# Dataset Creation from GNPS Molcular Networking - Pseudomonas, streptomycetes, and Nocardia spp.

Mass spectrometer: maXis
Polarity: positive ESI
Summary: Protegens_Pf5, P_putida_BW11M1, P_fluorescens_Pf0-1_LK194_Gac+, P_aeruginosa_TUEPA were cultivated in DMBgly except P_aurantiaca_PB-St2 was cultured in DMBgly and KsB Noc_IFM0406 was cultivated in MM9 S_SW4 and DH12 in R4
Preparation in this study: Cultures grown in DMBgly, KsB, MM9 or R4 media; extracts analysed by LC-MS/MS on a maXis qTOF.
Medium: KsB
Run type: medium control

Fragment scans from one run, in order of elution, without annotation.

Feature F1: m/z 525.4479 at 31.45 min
525.4493 999
523.3619 11
362.1884 21
361.1846 185
360.1770 9
307.2273 13
289.2171 7
206.1036 15
192.9966 39

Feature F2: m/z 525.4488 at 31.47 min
525.4496 999
523.3607 7
362.1884 21
361.1848 171
360.1772 8
311.2021 5
307.2274 10
206.1033 11
192.9966 38
101.0714 5

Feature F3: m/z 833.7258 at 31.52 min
389.3672 44
388.3691 192
387.3658 660
231.1947 51
230.2020 175
229.1986 999

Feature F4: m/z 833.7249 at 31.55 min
389.3671 42
388.3694 190
387.3658 638
231.1949 49
230.2021 169
229.1986 999

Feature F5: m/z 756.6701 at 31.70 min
311.3141 132
310.3107 545
308.2953 57
231.1951 48
230.2020 171
229.1986 999
228.2325 46

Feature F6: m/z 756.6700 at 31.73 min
311.3140 131
310.3106 556
308.2950 55
231.1949 50
230.2019 172
229.1986 999
228.2325 46

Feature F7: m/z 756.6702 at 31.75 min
311.3141 128
310.3107 537
308.2953 57
231.1950 49
230.2020 172
229.1986 999
228.2326 44

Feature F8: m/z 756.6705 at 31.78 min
311.3141 124
310.3108 538
308.2952 72
231.1950 46
230.2020 169
229.1987 999
228.2326 44

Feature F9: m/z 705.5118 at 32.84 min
705.5130 999
89.0598 5

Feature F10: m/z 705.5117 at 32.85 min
705.5128 999
89.0600 5

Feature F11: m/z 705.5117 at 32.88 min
705.5131 999
89.0597 7

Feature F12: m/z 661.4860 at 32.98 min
661.7839 25
661.4868 999

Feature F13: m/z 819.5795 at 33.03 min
820.0488 7
819.9105 30
819.5807 999

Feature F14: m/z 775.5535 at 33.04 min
775.8768 25
775.5547 999

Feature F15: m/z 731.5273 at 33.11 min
731.8412 26
731.5285 999

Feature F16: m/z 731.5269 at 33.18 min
731.5282 999
89.0599 6

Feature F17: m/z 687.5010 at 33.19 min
687.8044 26
687.5021 999

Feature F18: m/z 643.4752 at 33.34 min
643.7693 25
643.4761 999

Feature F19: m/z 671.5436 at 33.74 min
671.5439 999
402.1777 6
387.3661 17
101.0713 6

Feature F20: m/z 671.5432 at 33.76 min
671.5440 999
402.1770 5
388.3705 7
387.3666 20
101.0710 10

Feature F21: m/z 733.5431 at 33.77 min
733.5436 999
731.5288 327
731.4760 18
348.3260 12

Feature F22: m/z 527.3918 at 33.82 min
527.3925 999
525.4506 8
524.5028 8
362.1875 22
361.1846 127
256.2266 7
192.9966 20
101.0711 10
89.0597 6

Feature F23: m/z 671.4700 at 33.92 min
671.4712 999
669.4487 7

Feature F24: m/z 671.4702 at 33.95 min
671.4713 999
669.9507 6
669.4478 7
285.1093 6

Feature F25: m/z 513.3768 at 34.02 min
513.3770 999
511.3979 476
346.1935 35
345.1901 163

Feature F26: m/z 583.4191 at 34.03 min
583.4190 999
581.4373 6
498.3676 8
306.2801 13
229.1985 6

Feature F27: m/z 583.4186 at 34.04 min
583.4190 999
581.4377 6
498.3687 5
483.3447 5
306.2806 8

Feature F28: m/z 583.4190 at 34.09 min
583.4189 999
498.3687 11
483.3452 7
187.0732 5

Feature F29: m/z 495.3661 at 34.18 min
495.3666 999
493.3901 5
387.1779 9
229.1994 5
101.0712 5

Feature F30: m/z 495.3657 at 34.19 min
495.3663 999
101.0710 5
